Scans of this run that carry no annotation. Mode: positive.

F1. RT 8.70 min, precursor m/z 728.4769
<m_z>123.040 137.056 179.067 237.112 255.119 699.473 703.454 703.787 704.120 728.476</m_z>
<relInt>4 2 2 3 2 3 4 4 2 100</relInt>

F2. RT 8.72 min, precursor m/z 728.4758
<m_z>123.041 195.099 237.108 699.492 703.451 703.785 704.116 724.993 725.475 728.476</m_z>
<relInt>9 3 4 3 6 6 7 3 3 100</relInt>

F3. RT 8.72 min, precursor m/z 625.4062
<m_z>477.987 540.004 558.017 622.026 623.029 625.405</m_z>
<relInt>5 11 4 100 25 5</relInt>

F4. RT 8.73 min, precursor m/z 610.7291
<m_z>123.041 137.056 181.082 193.082 197.078 200.950 237.110 267.117 295.147 610.728</m_z>
<relInt>13 12 10 5 7 18 7 6 8 100</relInt>

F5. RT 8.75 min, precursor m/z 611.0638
<m_z>123.040 137.056 181.080 195.101 200.952 235.127 253.102 323.142 609.418 611.064</m_z>
<relInt>18 21 7 7 44 9 9 9 6 100</relInt>

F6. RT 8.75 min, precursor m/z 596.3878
<m_z>123.040 181.084 184.886 195.098 209.079 237.109 253.103 313.157 593.324 596.384</m_z>
<relInt>9 6 7 5 6 7 5 5 5 100</relInt>

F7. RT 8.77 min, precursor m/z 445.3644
<m_z>123.041 123.114 179.102 181.081 209.077 237.112 347.287 443.224 443.350 445.362</m_z>
<relInt>10 4 3 6 5 4 3 7 14 100</relInt>

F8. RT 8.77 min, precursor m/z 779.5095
<m_z>117.091 123.041 133.085 200.952 211.092 255.118 375.195 447.294 491.286 779.510</m_z>
<relInt>1 2 1 1 2 1 1 1 1 100</relInt>

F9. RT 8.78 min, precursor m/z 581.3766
<m_z>123.042 181.081 209.078 223.094 299.137 300.137 581.376</m_z>
<relInt>4 5 6 5 100 6 40</relInt>

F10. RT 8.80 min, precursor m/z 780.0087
<m_z>89.059 137.055 179.066 195.099 211.092 237.109 267.113 525.350 778.504 780.010</m_z>
<relInt>2 3 2 2 2 2 2 2 2 100</relInt>

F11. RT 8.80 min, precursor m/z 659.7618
<m_z>123.041 181.079 197.076 211.088 252.874 656.727 657.399 657.448 657.500 659.760</m_z>
<relInt>10 6 5 5 6 8 8 6 5 100</relInt>

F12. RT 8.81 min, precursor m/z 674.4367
<m_z>123.041 137.056 181.083 197.079 200.951 237.109 255.116 670.949 671.465 674.434</m_z>
<relInt>11 7 6 6 17 7 6 7 9 100</relInt>

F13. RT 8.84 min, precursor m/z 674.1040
<m_z>137.056 181.082 197.077 200.952 209.081 223.096 253.099 671.384 671.496 674.100</m_z>
<relInt>9 14 7 15 7 8 10 10 8 100</relInt>

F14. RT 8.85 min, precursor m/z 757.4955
<m_z>123.040 137.059 195.098 728.491 728.997 737.477 737.810 738.143 738.484 757.496</m_z>
<relInt>2 2 2 3 3 3 7 2 2 100</relInt>

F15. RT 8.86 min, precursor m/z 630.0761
<m_z>123.040 181.082 195.096 211.092 237.105 255.122 329.154 331.103 628.392 630.074</m_z>
<relInt>16 10 7 6 5 6 7 12 6 100</relInt>

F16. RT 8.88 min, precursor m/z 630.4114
<m_z>123.040 181.082 197.075 223.091 251.124 294.864 331.101 628.397 628.645 630.410</m_z>
<relInt>7 5 7 5 4 4 10 5 5 100</relInt>

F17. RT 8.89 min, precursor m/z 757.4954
<m_z>89.059 123.040 177.112 181.082 197.074 199.091 708.459 709.121 737.474 757.494</m_z>
<relInt>6 6 3 4 4 3 3 3 6 100</relInt>

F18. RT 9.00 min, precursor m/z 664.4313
<m_z>123.041 181.080 195.097 197.078 209.076 329.152 661.405 661.496 662.434 664.430</m_z>
<relInt>10 5 6 4 4 5 4 6 5 100</relInt>

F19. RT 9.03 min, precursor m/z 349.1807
<m_z>123.042 179.068 193.083 235.127 291.117 291.152 293.136 347.178 347.253 349.179</m_z>
<relInt>7 4 6 5 5 6 6 8 6 100</relInt>

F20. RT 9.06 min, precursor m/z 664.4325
<m_z>123.038 184.888 195.096 209.079 223.094 271.111 335.211 620.402 661.492 664.431</m_z>
<relInt>6 5 6 5 6 6 5 5 6 100</relInt>

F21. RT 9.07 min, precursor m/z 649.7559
<m_z>123.040 137.057 153.049 181.084 184.889 197.077 209.075 211.092 632.155 649.754</m_z>
<relInt>9 4 5 5 5 7 6 6 6 100</relInt>

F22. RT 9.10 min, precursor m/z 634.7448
<m_z>123.038 181.080 253.102 294.860 362.847 631.896 632.144 632.415 633.145 634.743</m_z>
<relInt>13 10 9 9 9 9 19 12 11 100</relInt>

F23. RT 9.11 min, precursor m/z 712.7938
<m_z>123.040 133.083 137.056 165.051 197.075 237.108 281.131 709.488 710.439 712.794</m_z>
<relInt>12 4 5 4 5 4 4 4 5 100</relInt>

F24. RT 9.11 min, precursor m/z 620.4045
<m_z>351.957 393.964 415.971 455.984 475.993 477.986 540.000 541.006 558.012 620.402</m_z>
<relInt>11 16 13 14 19 42 100 12 30 71</relInt>

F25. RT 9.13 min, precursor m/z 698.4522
<m_z>123.041 137.056 181.083 184.886 193.083 226.947 253.102 311.144 695.431 698.453</m_z>
<relInt>8 6 5 5 5 5 4 6 6 100</relInt>

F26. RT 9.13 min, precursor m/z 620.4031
<m_z>331.951 393.970 413.973 415.968 455.984 475.991 477.983 540.001 558.012 620.405</m_z>
<relInt>12 20 12 14 19 21 43 100 28 38</relInt>

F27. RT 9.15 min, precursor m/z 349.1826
<m_z>123.041 184.885 191.069 209.077 211.091 233.113 291.154 293.136 347.217 349.181</m_z>
<relInt>3 6 5 4 5 3 8 6 5 100</relInt>

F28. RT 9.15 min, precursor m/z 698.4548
<m_z>123.040 181.080 195.095 197.077 209.074 237.109 255.118 367.169 695.428 698.452</m_z>
<relInt>6 4 4 4 3 3 4 3 4 100</relInt>

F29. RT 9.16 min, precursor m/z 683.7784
<m_z>123.039 137.054 195.098 197.076 309.165 325.160 329.157 666.194 681.078 683.777</m_z>
<relInt>5 3 3 4 4 3 4 3 3 100</relInt>

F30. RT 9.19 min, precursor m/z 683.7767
<m_z>123.040 137.055 184.889 193.083 195.098 237.107 253.102 311.141 666.203 683.776</m_z>
<relInt>8 5 3 4 5 3 3 3 3 100</relInt>

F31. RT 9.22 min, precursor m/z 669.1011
<m_z>195.096 197.076 226.948 665.946 666.199 666.449 666.699 666.946 667.427 669.102</m_z>
<relInt>5 5 5 22 23 26 12 5 5 100</relInt>

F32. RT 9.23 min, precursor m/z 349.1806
<m_z>181.077 223.094 235.095 237.105 291.152 293.134 293.169 347.175 347.251 349.180</m_z>
<relInt>3 5 5 5 6 8 3 4 4 100</relInt>

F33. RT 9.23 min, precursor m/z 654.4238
<m_z>123.041 137.057 197.076 221.113 237.107 251.122 313.160 635.649 635.915 654.426</m_z>
<relInt>7 6 6 5 5 5 4 6 5 100</relInt>

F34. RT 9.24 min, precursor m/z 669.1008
<m_z>123.040 137.054 181.080 209.077 665.945 666.194 666.442 666.696 666.950 669.100</m_z>
<relInt>6 6 5 5 24 40 39 22 7 100</relInt>

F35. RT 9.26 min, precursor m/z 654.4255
<m_z>123.040 137.056 181.081 184.887 197.078 209.077 329.151 635.401 635.652 654.424</m_z>
<relInt>7 6 7 4 4 4 4 6 7 100</relInt>

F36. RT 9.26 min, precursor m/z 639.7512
<m_z>123.040 197.073 200.952 209.074 237.109 283.260 311.291 624.644 624.895 639.751</m_z>
<relInt>7 5 6 4 5 4 7 6 5 100</relInt>

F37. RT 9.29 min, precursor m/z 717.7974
<m_z>123.041 137.056 181.079 195.098 663.423 714.230 714.475 714.761 715.544 717.797</m_z>
<relInt>5 4 4 3 3 5 3 3 4 100</relInt>

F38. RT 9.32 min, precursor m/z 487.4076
<m_z>123.041 137.057 181.078 193.080 197.074 209.076 221.111 237.104 485.393 487.405</m_z>
<relInt>5 4 6 3 4 3 3 4 12 100</relInt>

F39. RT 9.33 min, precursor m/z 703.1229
<m_z>123.041 197.077 200.948 226.949 237.108 385.176 682.923 701.349 701.548 703.124</m_z>
<relInt>7 6 3 7 4 3 3 4 4 100</relInt>

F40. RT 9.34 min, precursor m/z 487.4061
<m_z>123.041 137.055 181.080 183.058 195.093 197.074 209.077 485.297 485.389 487.405</m_z>
<relInt>6 5 3 2 3 3 5 2 17 100</relInt>

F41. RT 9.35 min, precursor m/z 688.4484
<m_z>123.040 181.081 193.083 226.950 237.107 672.187 672.430 685.432 686.419 688.446</m_z>
<relInt>5 3 3 3 4 3 3 13 5 100</relInt>

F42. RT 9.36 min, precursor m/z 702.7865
<m_z>123.040 158.961 193.081 209.075 226.948 683.181 683.435 699.971 700.545 702.788</m_z>
<relInt>9 4 4 5 10 4 5 4 4 100</relInt>

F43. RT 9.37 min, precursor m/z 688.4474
<m_z>123.041 181.081 237.105 255.123 329.151 671.917 672.179 685.430 686.427 688.449</m_z>
<relInt>4 4 3 3 3 3 4 6 4 100</relInt>

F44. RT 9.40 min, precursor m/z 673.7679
<m_z>123.040 195.094 200.948 237.104 253.098 357.270 661.163 671.916 672.170 673.767</m_z>
<relInt>6 5 8 4 5 5 4 7 6 100</relInt>

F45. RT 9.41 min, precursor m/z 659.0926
<m_z>123.039 181.081 197.071 221.111 226.947 253.104 320.858 657.364 657.495 659.092</m_z>
<relInt>9 5 4 4 4 3 3 4 8 100</relInt>

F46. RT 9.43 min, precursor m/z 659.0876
<m_z>123.039 181.079 197.074 237.102 252.869 255.113 639.147 639.394 657.485 659.089</m_z>
<relInt>6 4 5 5 4 5 6 4 5 100</relInt>

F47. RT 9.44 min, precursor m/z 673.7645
<m_z>123.039 181.080 197.073 200.947 237.103 313.153 336.918 357.270 671.513 673.762</m_z>
<relInt>9 7 7 26 9 8 7 9 7 100</relInt>

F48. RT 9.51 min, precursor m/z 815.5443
<m_z>123.040 133.084 137.055 197.075 200.947 253.100 772.255 798.115 806.497 815.544</m_z>
<relInt>2 1 1 1 1 1 1 1 1 100</relInt>

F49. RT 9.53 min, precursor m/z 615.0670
<m_z>123.038 181.079 195.094 237.105 253.102 611.906 612.408 612.894 613.484 615.067</m_z>
<relInt>12 5 6 7 6 9 6 7 6 100</relInt>

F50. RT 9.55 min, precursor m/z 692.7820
<m_z>123.038 181.079 193.081 197.075 226.945 255.117 329.148 385.176 675.667 692.780</m_z>
<relInt>5 4 3 4 5 3 3 3 2 100</relInt>

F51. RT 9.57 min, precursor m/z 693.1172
<m_z>181.081 209.074 216.917 223.089 226.948 675.426 675.915 676.179 691.456 693.115</m_z>
<relInt>3 3 3 3 4 3 3 3 6 100</relInt>

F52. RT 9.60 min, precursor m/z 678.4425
<m_z>123.039 200.949 336.924 664.672 675.432 675.512 675.672 675.927 676.177 678.441</m_z>
<relInt>4 13 5 4 6 4 7 5 3 100</relInt>

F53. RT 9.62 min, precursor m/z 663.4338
<m_z>123.040 137.055 179.066 193.079 195.095 197.077 226.948 252.872 661.516 663.432</m_z>
<relInt>5 5 3 3 4 3 3 3 4 100</relInt>

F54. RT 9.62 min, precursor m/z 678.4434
<m_z>123.040 200.948 226.949 336.923 666.203 675.425 675.508 675.675 675.925 678.443</m_z>
<relInt>8 23 5 5 6 6 5 7 5 100</relInt>

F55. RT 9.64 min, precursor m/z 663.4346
<m_z>123.040 181.082 197.074 226.949 252.873 255.118 642.909 660.514 660.912 663.435</m_z>
<relInt>7 4 3 4 4 4 3 3 3 100</relInt>

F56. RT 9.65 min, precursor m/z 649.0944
<m_z>123.040 181.079 197.077 237.105 255.114 311.142 329.157 631.654 631.901 649.093</m_z>
<relInt>4 2 3 3 3 3 2 4 3 100</relInt>

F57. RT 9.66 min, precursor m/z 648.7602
<m_z>123.040 137.057 181.082 195.097 255.118 631.411 631.653 631.904 645.518 648.760</m_z>
<relInt>11 5 6 4 4 5 5 5 4 100</relInt>

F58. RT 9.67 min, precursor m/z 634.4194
<m_z>123.040 181.083 226.949 329.153 631.402 631.656 631.905 632.148 632.406 634.419</m_z>
<relInt>10 5 6 6 17 25 15 8 5 100</relInt>

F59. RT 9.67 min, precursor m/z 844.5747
<m_z>123.040 200.952 819.530 819.872 820.204 820.534 841.552 842.062 842.547 844.574</m_z>
<relInt>2 1 4 5 4 2 1 1 1 100</relInt>

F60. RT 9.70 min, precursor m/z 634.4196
<m_z>123.040 158.962 197.077 226.948 329.155 631.401 631.518 631.653 631.902 634.418</m_z>
<relInt>8 6 7 10 12 12 7 17 7 100</relInt>

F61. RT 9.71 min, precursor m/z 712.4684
<m_z>123.040 181.079 193.083 200.950 223.090 251.123 255.118 369.185 710.470 712.469</m_z>
<relInt>4 2 2 3 3 2 3 2 2 100</relInt>

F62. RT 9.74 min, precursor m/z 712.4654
<m_z>123.039 137.056 181.082 197.076 255.114 351.174 679.436 709.474 709.787 712.467</m_z>
<relInt>4 2 2 3 2 2 3 2 2 100</relInt>

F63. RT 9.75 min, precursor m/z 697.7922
<m_z>123.038 137.053 197.076 209.080 226.950 237.103 678.932 679.185 679.431 697.791</m_z>
<relInt>5 2 2 2 5 2 4 6 4 100</relInt>

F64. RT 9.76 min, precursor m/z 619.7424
<m_z>123.041 197.074 393.967 455.985 475.990 477.986 539.999 558.009 617.467 619.743</m_z>
<relInt>9 7 18 12 17 29 73 24 7 100</relInt>

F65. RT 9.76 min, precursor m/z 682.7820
<m_z>123.040 137.055 667.925 668.172 679.182 679.435 679.682 680.452 680.704 682.782</m_z>
<relInt>5 4 4 5 6 7 7 4 5 100</relInt>

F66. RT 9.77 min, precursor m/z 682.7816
<m_z>123.041 137.055 666.197 666.448 668.178 679.182 679.434 680.456 680.710 682.782</m_z>
<relInt>6 5 4 4 5 5 8 4 5 100</relInt>

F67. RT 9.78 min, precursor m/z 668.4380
<m_z>123.039 181.079 209.074 226.947 255.116 665.944 666.197 666.446 666.698 668.438</m_z>
<relInt>4 4 4 5 4 38 52 49 22 100</relInt>

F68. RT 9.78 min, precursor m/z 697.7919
<m_z>123.040 137.056 181.081 197.074 200.950 226.948 235.129 678.930 679.181 697.792</m_z>
<relInt>4 3 2 2 2 5 2 2 3 100</relInt>

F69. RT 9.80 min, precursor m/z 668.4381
<m_z>123.040 181.082 200.950 226.949 255.120 665.945 666.196 666.447 666.697 668.438</m_z>
<relInt>5 3 4 3 4 31 42 30 18 100</relInt>

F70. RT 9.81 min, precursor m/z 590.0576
<m_z>123.040 181.080 184.886 197.076 252.873 587.380 587.496 587.543 588.545 590.057</m_z>
<relInt>7 4 4 4 4 4 19 100 53 81</relInt>

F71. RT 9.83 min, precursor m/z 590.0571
<m_z>123.040 252.875 529.452 587.542 588.545 590.056</m_z>
<relInt>5 4 4 100 45 98</relInt>

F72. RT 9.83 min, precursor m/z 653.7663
<m_z>123.040 137.054 193.082 271.110 311.143 329.157 634.905 635.153 635.404 653.765</m_z>
<relInt>7 3 3 3 3 3 3 7 3 100</relInt>

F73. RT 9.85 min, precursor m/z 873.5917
<m_z>123.040 181.083 226.949 853.562 853.889 854.218 854.555 870.555 871.573 873.592</m_z>
<relInt>1 1 2 1 1 2 1 1 1 100</relInt>

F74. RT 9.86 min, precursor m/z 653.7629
<m_z>123.039 137.056 181.082 209.075 251.125 255.117 295.146 635.154 635.408 653.765</m_z>
<relInt>4 3 3 3 3 3 2 5 3 100</relInt>

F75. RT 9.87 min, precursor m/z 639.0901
<m_z>123.039 137.056 195.096 197.075 200.949 209.077 393.218 623.900 635.658 639.088</m_z>
<relInt>5 3 5 3 6 3 2 3 10 100</relInt>

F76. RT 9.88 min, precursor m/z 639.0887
<m_z>123.040 137.055 197.078 200.950 226.949 255.115 295.150 624.398 635.656 639.089</m_z>
<relInt>8 3 6 5 3 3 3 3 4 100</relInt>

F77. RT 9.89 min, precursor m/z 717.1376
<m_z>702.724 702.967 713.474 713.726 713.976 714.223 714.475 714.727 715.450 717.136</m_z>
<relInt>5 4 5 16 19 9 6 4 5 100</relInt>

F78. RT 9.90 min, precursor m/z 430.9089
<m_z>90.976 123.040 137.054 158.961 184.885 193.080 197.075 209.074 226.947 429.314</m_z>
<relInt>79 24 16 100 26 13 15 20 38 17</relInt>

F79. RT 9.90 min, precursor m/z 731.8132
<m_z>123.039 137.056 181.079 226.948 713.473 713.726 713.971 728.483 729.585 731.813</m_z>
<relInt>3 3 3 3 3 4 3 4 2 100</relInt>

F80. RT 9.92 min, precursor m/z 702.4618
<m_z>123.040 158.963 181.080 226.947 682.932 683.183 698.977 699.479 699.980 702.462</m_z>
<relInt>4 3 3 7 3 3 11 11 3 100</relInt>

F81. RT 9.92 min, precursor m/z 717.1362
<m_z>670.405 702.726 702.966 713.475 713.721 713.975 714.227 714.477 715.468 717.136</m_z>
<relInt>3 3 3 5 11 18 9 3 3 100</relInt>

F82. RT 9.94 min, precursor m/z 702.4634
<m_z>123.040 158.962 197.074 226.947 682.686 682.936 698.977 699.480 699.983 702.462</m_z>
<relInt>4 3 3 7 3 3 15 10 4 100</relInt>

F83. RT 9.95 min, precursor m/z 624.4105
<m_z>539.999 622.020 624.412</m_z>
<relInt>11 100 27</relInt>

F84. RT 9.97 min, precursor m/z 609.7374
<m_z>123.039 137.054 181.079 193.079 197.076 200.948 226.948 237.106 336.919 609.737</m_z>
<relInt>7 3 3 3 4 19 3 3 3 100</relInt>

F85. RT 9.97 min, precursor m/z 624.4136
<m_z>539.998 622.021 624.411</m_z>
<relInt>10 100 28</relInt>

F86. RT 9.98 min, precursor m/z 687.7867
<m_z>123.039 197.077 329.152 671.430 671.675 671.935 685.351 685.437 685.562 687.785</m_z>
<relInt>4 3 3 3 3 4 3 4 4 100</relInt>

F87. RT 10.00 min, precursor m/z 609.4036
<m_z>123.038 137.055 158.963 181.080 193.080 195.095 200.949 255.116 336.921 609.403</m_z>
<relInt>3 1 1 2 1 1 8 1 2 100</relInt>

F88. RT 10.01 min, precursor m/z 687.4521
<m_z>123.040 181.081 237.105 671.678 671.922 685.350 685.429 685.564 685.615 687.451</m_z>
<relInt>5 2 3 4 3 2 9 5 3 100</relInt>

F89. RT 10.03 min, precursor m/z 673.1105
<m_z>123.039 181.081 200.949 255.115 660.668 670.443 671.355 671.430 671.547 673.109</m_z>
<relInt>3 3 5 2 2 2 2 6 3 100</relInt>

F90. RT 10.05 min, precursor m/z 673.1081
<m_z>123.039 193.080 197.073 200.949 329.151 670.444 671.366 671.436 671.548 673.109</m_z>
<relInt>6 3 3 7 2 3 6 4 4 100</relInt>

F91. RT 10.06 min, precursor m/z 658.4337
<m_z>123.040 137.054 181.078 195.097 237.108 638.407 638.660 655.527 656.659 658.434</m_z>
<relInt>5 5 4 3 3 3 5 3 3 100</relInt>

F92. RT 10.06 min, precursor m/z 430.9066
<m_z>90.976 123.040 158.960 184.885 197.074 209.075 226.946 277.135 429.227 429.308</m_z>
<relInt>51 33 100 14 12 16 26 8 9 16</relInt>

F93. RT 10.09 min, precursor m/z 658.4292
<m_z>123.038 137.052 195.095 197.073 226.948 329.151 638.402 638.905 655.554 658.429</m_z>
<relInt>5 2 3 3 2 3 2 4 4 100</relInt>

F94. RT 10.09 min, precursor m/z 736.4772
<m_z>123.037 137.054 193.077 226.946 237.107 255.113 329.148 702.711 719.200 736.474</m_z>
<relInt>3 2 1 2 1 2 1 2 2 100</relInt>

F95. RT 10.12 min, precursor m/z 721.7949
<m_z>123.037 226.943 702.456 702.703 702.950 703.200 719.190 719.445 719.695 721.794</m_z>
<relInt>3 3 4 6 4 3 4 5 4 100</relInt>

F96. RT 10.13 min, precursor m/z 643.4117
<m_z>123.037 181.077 197.071 200.943 209.073 640.423 641.323 641.408 641.909 643.410</m_z>
<relInt>7 7 4 5 3 3 4 5 4 100</relInt>

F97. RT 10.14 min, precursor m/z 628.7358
<m_z>123.037 137.053 181.076 195.089 197.070 237.101 295.138 329.144 571.480 628.735</m_z>
<relInt>3 3 3 2 2 2 3 3 2 100</relInt>

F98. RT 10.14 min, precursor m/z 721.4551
<m_z>123.035 197.069 702.452 702.698 702.952 703.200 719.190 719.445 719.693 721.457</m_z>
<relInt>3 3 4 3 2 3 2 3 3 100</relInt>

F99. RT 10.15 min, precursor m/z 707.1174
<m_z>123.036 181.076 197.069 200.944 226.942 691.694 692.187 703.449 704.434 707.116</m_z>
<relInt>4 2 3 4 2 4 2 3 2 100</relInt>

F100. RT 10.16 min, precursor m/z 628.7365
<m_z>123.036 137.051 181.078 193.077 195.093 197.072 209.071 255.110 329.145 628.737</m_z>
<relInt>3 2 2 2 2 2 1 2 2 100</relInt>

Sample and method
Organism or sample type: Mus musculus
Acquired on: maXis
Preparation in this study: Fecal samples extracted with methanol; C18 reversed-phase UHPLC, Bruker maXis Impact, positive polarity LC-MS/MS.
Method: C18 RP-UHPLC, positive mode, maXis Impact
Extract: methanol
Material: feces
Title: SEED Mouse Fecal
